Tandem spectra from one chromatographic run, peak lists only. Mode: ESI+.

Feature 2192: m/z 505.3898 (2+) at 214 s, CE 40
774.4944	55
653.0103	75
547.3280	66
543.7518	59
426.5258	51
409.4477	69
362.2239	99
301.7811	129
268.1345	53
243.1517	75
221.1379	108
199.1258	108
177.1131	284
147.5266	56
133.0865	449
131.0709	60
91.3828	59
89.0605	999
87.0449	115
86.7199	58
85.1022	146
80.0552	116
74.6395	49
73.0294	214
71.0866	165

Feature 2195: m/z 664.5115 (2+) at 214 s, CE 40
858.4364	229
795.2363	257
770.7289	250
629.5510	799
381.9433	219
341.3037	999
301.8120	330
301.7787	468
173.1537	750
102.1283	231
93.0701	277

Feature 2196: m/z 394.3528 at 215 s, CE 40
3760.0146	999
3429.2356	829
3251.3323	993
1071.6954	945
556.7118	870
504.5711	896

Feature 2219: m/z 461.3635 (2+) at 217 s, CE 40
402.8691	173
301.7751	193
244.4618	163
244.3218	192
177.1129	214
170.1685	166
133.0867	437
122.1117	171
89.0604	999
73.0295	208
71.0868	397

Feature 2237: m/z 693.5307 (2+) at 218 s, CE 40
553.2347	639
301.7990	862
252.6662	664
237.7364	801
192.4701	615
173.1538	999
168.1327	542
121.3029	614
117.0923	799
109.9573	610
107.4490	746
102.1285	815

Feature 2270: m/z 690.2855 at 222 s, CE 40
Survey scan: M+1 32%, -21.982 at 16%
690.2856	999
301.7820	409
165.9078	363
160.2235	328
159.4301	317
130.6145	305
120.3535	325
113.4619	393
107.4588	344
100.2480	338
98.2229	329
83.3867	361
78.4193	330
61.6240	291

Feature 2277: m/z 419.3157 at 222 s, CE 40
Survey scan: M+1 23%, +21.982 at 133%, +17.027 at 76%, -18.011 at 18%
301.7838	606
149.0246	643
88.1128	341
85.1023	435
71.0867	999
57.0709	671

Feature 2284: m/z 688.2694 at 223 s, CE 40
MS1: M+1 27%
688.2766	999
645.7145	169
301.7954	399
89.0606	183
88.1255	168

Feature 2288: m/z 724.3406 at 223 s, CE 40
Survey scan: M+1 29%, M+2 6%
607.9516	32
227.7515	37
114.9014	32
88.1133	66
59.0613	999

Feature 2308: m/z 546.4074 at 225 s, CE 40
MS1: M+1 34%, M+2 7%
324.6578	65
301.7873	195
253.5537	58
216.6643	54
198.7068	67
107.4587	63
88.1128	999
66.2664	60
61.4619	79
59.6415	61
57.5695	59

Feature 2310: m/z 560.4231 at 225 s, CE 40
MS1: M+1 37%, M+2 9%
301.8035	110
246.2146	90
208.0364	99
102.1285	999
89.9780	89
66.8891	91

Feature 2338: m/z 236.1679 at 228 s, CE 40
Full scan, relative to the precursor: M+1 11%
236.1677	539
171.1221	148
133.1042	126
105.0740	193
104.0715	999
75.0731	120
56.0505	378

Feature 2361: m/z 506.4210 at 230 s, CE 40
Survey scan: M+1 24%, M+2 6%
450.5258	81
301.8113	140
301.7739	155
88.1128	999

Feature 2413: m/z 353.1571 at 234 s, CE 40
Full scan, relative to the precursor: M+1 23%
353.1575	999
301.8025	120
274.0348	56
257.2953	55
202.9974	46
154.1237	71
80.9486	82
78.9717	47

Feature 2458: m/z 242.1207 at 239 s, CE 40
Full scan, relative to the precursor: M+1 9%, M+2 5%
242.1205	999
219.2205	49
196.0799	64
106.0658	715

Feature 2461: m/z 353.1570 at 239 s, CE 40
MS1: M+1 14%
353.1571	999
330.3226	57
301.7916	84
297.1408	55
288.1367	54
271.2099	52
227.1412	52
179.0426	46
154.1237	62

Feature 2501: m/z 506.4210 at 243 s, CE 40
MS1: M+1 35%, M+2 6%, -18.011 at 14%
238.3711	121
215.3134	151
132.7999	122
88.1130	999
78.5591	120
73.5115	140
55.0551	129

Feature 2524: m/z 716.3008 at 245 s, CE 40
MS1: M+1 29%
716.3007	999
318.3602	215
301.7956	471
257.8359	204
166.1467	205
54.0622	181

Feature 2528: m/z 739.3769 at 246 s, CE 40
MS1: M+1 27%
501.5015	926
335.2234	997
301.7860	853
262.8129	924
159.0857	999
52.0229	686

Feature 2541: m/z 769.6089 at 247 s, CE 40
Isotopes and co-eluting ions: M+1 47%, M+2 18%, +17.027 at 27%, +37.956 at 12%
769.6064	41
301.7754	30
184.0738	999
125.0002	186
104.1075	22
98.9850	28
86.0972	262
74.0975	29
71.0740	37
60.0818	48

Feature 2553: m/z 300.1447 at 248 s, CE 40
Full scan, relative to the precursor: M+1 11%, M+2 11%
300.1455	999
106.0659	471
93.0581	69
89.0608	36

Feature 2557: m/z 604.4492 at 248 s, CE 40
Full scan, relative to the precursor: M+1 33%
301.7733	78
120.0372	81
103.9154	66
88.1129	999

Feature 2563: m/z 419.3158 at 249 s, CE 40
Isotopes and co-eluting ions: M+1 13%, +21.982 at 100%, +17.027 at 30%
391.9753	319
177.2184	267
149.0359	281
149.0240	999
124.9813	264
103.9142	306
88.1134	449
85.1022	454
71.0865	845
57.0711	608

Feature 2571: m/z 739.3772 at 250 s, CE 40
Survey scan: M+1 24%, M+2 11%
545.6451	579
429.6637	483
331.8852	445
301.7961	999

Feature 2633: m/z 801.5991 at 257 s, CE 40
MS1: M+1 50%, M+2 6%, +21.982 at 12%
536.3380	22
337.7533	24
301.7957	31
222.0898	45
184.0739	999
125.0003	194
86.0973	343
60.0818	66
59.0740	71
58.0662	41

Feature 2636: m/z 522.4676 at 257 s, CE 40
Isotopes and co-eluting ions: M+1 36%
345.3994	62
301.7818	57
88.1129	999
67.0553	75

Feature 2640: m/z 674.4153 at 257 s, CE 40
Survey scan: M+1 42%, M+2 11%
620.4406	62
308.3113	49
301.7957	162
129.1045	54
88.1130	999

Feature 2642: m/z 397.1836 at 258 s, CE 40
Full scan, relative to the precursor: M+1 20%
397.1834	999
332.3459	77
301.8079	98
55.0172	99

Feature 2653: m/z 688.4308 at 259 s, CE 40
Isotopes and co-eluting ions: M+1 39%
505.5710	40
301.8055	58
294.8301	34
102.1285	999
60.0820	68

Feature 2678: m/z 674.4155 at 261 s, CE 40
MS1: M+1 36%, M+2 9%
661.5687	44
301.8150	87
301.7749	90
288.2357	46
88.1130	999

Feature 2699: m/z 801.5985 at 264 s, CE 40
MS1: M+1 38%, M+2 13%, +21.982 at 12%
341.1239	29
301.8108	61
301.7681	41
222.0891	32
184.0738	999
125.0004	189
98.9853	35
86.0973	332
86.0602	20
71.0739	36
60.0817	68
59.0739	59
58.0662	50

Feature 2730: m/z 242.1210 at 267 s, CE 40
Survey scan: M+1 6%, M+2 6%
242.1211	999
235.4078	59
223.3429	61
108.6878	63
106.4322	63
106.0658	756
94.2600	58
67.6458	54
61.4963	54

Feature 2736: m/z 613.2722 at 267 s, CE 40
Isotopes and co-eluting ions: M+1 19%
301.7852	999
200.7063	489
119.0532	447
78.8138	490
54.6931	439
52.4281	484

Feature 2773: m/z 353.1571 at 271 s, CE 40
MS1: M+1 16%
353.1566	999
301.7836	75
212.8533	60
128.9714	61
110.0260	67
80.9490	77

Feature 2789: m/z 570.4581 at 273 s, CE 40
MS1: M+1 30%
461.0222	250
371.2275	305
301.7853	386
133.0866	536
116.9213	252
89.0605	999

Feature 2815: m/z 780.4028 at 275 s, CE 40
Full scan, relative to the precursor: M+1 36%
632.8763	30
371.7284	26
352.1094	27
301.7853	94
184.0742	100
102.1291	52
86.0970	54
59.0613	999

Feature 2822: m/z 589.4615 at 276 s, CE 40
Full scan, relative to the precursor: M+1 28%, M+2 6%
335.3839	54
301.8115	63
285.1433	52
59.0613	999

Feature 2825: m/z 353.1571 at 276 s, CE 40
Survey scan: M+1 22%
353.1575	999
301.8004	265
260.2881	47
154.1234	57
80.9488	62

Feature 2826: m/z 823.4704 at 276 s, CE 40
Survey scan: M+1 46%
396.8345	40
301.7947	154
102.1284	999
85.1021	64

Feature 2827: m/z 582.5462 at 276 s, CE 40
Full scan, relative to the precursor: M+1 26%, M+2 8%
582.5422	635
515.8285	148
440.8560	176
301.8050	169
283.2638	999
255.2319	879
102.1290	228
95.0877	133
88.1133	164
58.9645	118
57.0709	340

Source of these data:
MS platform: Thermo Q Exactive HF hybrid Orbitrap
Study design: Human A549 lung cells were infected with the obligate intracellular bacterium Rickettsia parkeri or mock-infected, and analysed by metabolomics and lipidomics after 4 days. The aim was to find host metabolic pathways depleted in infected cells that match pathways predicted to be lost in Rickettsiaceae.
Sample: run type: blank
Data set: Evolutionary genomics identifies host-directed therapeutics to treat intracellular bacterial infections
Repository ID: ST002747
